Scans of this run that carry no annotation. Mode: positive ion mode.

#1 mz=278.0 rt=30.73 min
ProductMz	relative abundance
278.3	8
278.2	100
277.9	43
276.1	62

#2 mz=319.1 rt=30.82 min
ProductMz	relative abundance
319.2	23
318.9	55
317.2	100

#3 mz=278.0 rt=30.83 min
ProductMz	relative abundance
278.2	100
276.1	34

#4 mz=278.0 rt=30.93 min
ProductMz	relative abundance
278.4	20
278.1	100
276.2	36

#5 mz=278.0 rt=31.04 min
ProductMz	relative abundance
278.2	100
276.2	64

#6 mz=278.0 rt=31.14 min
ProductMz	relative abundance
278.2	38
278.1	100
276.3	3
276.1	49
275.5	15

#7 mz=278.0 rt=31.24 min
ProductMz	relative abundance
278.3	9
278.1	100
276.3	18
275.5	10

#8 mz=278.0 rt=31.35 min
ProductMz	relative abundance
278.2	100
276.3	12

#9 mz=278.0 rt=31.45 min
ProductMz	relative abundance
278.2	100
276.1	22

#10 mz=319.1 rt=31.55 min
ProductMz	relative abundance
319.2	100
317.1	2

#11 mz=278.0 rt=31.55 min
ProductMz	relative abundance
278.1	100
277.9	21
276.1	77

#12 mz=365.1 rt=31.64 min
ProductMz	relative abundance
365.3	53
365.1	100
364.1	13

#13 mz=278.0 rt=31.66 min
ProductMz	relative abundance
278.1	100
276.1	48

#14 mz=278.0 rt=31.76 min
ProductMz	relative abundance
278.3	18
278.1	100
276.1	9

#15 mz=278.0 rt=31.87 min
ProductMz	relative abundance
278.3	36
278.1	100
276.1	33
275.4	8

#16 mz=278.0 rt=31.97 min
ProductMz	relative abundance
278.2	100
276.2	30
275.4	6

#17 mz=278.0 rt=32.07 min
ProductMz	relative abundance
278.1	98
277.8	42
276.2	100

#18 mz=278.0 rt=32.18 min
ProductMz	relative abundance
278.1	82
277.9	95
276.2	100
258.1	16

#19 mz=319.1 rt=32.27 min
ProductMz	relative abundance
319.3	69
319.1	100

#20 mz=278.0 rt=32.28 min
ProductMz	relative abundance
278.1	100
276.5	13
276.1	60
258.1	15

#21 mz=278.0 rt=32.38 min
ProductMz	relative abundance
278.1	100
276.4	22
276.1	39

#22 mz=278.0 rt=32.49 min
ProductMz	relative abundance
278.0	100
277.6	13
276.3	37

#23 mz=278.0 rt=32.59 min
ProductMz	relative abundance
278.3	50
278.0	76
277.6	23
276.3	21
276.1	100

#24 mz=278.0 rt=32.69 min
ProductMz	relative abundance
278.3	19
278.1	100
276.5	15
276.1	79

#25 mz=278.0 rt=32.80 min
ProductMz	relative abundance
278.1	100
276.5	10
276.1	10

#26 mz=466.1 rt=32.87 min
ProductMz	relative abundance
466.4	5
465.3	23
465.1	24
464.8	100

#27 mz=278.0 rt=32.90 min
ProductMz	relative abundance
278.1	100
276.3	27

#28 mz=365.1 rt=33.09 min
ProductMz	relative abundance
365.1	100
363.3	29
363.1	44

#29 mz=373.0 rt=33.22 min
ProductMz	relative abundance
373.3	68
371.4	14
357.2	31
356.2	20
355.2	100
354.2	24
337.3	60
326.9	19
320.2	21
315.3	18
309.2	64
299.1	67
284.2	13
262.9	12
255.1	17
240.1	22
238.9	29
224.3	29
224.1	22
223.2	19
213.1	32
210.1	17
204.1	16
185.1	34
183.1	39
152.1	17
151.1	11
139.2	33

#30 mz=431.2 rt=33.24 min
ProductMz	relative abundance
413.2	100
412.5	14
399.2	28
397.2	16
395.2	14
359.1	14
357.5	12
357.1	78
353.2	16
339.1	21
325.1	11
323.2	26
311.2	12
301.1	19
284.1	17
283.0	44
271.0	27
266.9	13
263.3	15
242.1	13
239.1	20
227.2	39
225.0	39
223.1	17
211.1	16
209.1	36
197.0	23
153.0	17

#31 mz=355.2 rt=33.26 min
ProductMz	relative abundance
338.2	5
277.6	6
277.2	66
263.5	7
263.1	100
249.1	43
151.3	37
137.1	28

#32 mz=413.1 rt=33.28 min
ProductMz	relative abundance
395.6	6
395.2	73
394.3	13
377.2	3
355.2	5
354.8	50
353.5	8
353.1	100
325.2	3
324.8	42
323.2	22
314.1	16
307.6	4
307.2	44
303.5	7
303.1	90
291.2	17
212.7	3
212.3	42

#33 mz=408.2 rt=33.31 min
ProductMz	relative abundance
390.2	37
389.2	100
373.3	37
372.2	34
363.1	48
361.1	27
357.3	25
351.2	23
349.0	35
347.1	25
333.3	30
332.2	27
319.2	26
307.0	92
305.0	30
287.2	44
279.0	32
270.9	28
270.2	29
269.2	31
255.1	54
249.2	25
170.1	32
164.9	28
157.2	29
135.2	24
127.1	26
123.4	31

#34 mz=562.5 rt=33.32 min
ProductMz	relative abundance
545.3	57
544.2	76
527.2	62
487.2	40
473.1	57
443.3	35
431.2	60
429.1	48
415.1	50
409.3	41
403.2	92
401.1	42
371.0	42
357.1	97
341.2	69
327.2	43
313.1	79
311.1	37
297.1	60
283.1	100
271.1	44
263.1	37
255.0	72
251.0	55
227.1	37
223.0	61
209.1	59
197.0	39

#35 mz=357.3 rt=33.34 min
ProductMz	relative abundance
357.5	28
357.2	88
339.2	53
338.2	37
335.0	31
334.3	26
333.3	100
320.3	32
312.4	22
305.2	20
297.2	40
293.1	28
284.3	25
283.0	52
269.0	20
265.1	27
261.2	31
251.1	32
225.0	48
213.0	20
209.0	87
197.2	38
193.1	31
171.1	28
169.2	53
137.2	38
127.3	28
113.4	21

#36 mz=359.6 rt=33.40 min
ProductMz	relative abundance
359.6	22
359.3	100
341.9	1
341.4	9
331.6	2
331.2	16
329.2	3
314.2	4
313.3	1
312.2	2
311.2	6
295.2	4
224.8	3
198.0	1
175.1	1
150.2	5

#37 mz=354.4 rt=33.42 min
ProductMz	relative abundance
354.7	7
354.3	22
352.2	3
337.2	3
336.3	7
335.5	7
335.2	18
332.2	7
331.7	14
331.3	100
325.3	3
313.5	3
313.2	16
307.2	4
296.1	4
295.2	7
293.2	3
267.1	4
265.0	5
238.1	4
221.1	3
205.1	3
203.1	4
193.2	9
181.2	4
171.9	5
141.0	4
123.3	4

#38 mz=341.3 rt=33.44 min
ProductMz	relative abundance
341.5	18
341.2	100
323.5	9
323.0	32
322.2	20
305.2	15
303.6	10
294.1	25
287.1	7
283.2	10
267.2	10
255.3	13
254.1	11
223.0	9
212.1	14
210.1	12
209.0	40
183.1	9
181.9	12
179.3	8
175.1	11
167.2	10
165.2	8
153.2	16
151.2	14
147.1	8
137.2	26
111.4	10

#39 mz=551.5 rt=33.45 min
ProductMz	relative abundance
533.4	80
519.2	33
515.3	56
497.0	62
477.2	35
419.3	27
403.1	74
387.1	41
372.4	32
359.2	38
349.2	46
345.1	83
343.1	31
329.2	37
299.1	32
294.2	30
279.1	48
272.0	27
271.0	35
264.1	25
255.1	100
251.0	32
226.9	35
197.0	62
189.1	28
183.0	26
181.1	37
175.0	44

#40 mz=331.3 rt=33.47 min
ProductMz	relative abundance
331.7	15
331.3	100
313.6	3
313.3	14
128.9	1
77.4	2

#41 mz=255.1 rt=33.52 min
ProductMz	relative abundance
237.5	4
237.1	48
225.4	7
224.9	64
217.9	28
197.4	7
196.9	65
181.4	5
181.0	54
137.5	9
137.1	100
123.7	8
123.3	77

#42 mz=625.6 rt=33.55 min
ProductMz	relative abundance
607.1	49
593.2	37
589.3	62
587.8	54
578.4	36
567.2	35
556.3	30
551.1	45
540.2	38
487.8	32
375.3	40
344.2	56
343.1	47
339.7	29
323.3	59
307.2	65
296.3	38
285.0	35
281.1	31
279.1	44
266.9	100
265.2	36
263.1	35
255.1	37
210.9	80
189.9	43
182.9	28
173.1	28

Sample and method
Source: Heteropterys umbellata
Mass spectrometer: Amazon SL (Bruker Daltonics amaZon series)
Material: leaves
Extract: 80% ethanol
Method: LC-MS/MS MRM positive mode, ion trap
Dataset: Quantification and validation (MRM) of analysis - compounds isolated from Heteropterys umbellata (Malpighiaceae)
Tags: Malpighiaceae, Plants, Heteropterys umbellata, Quantification, MRM
MassIVE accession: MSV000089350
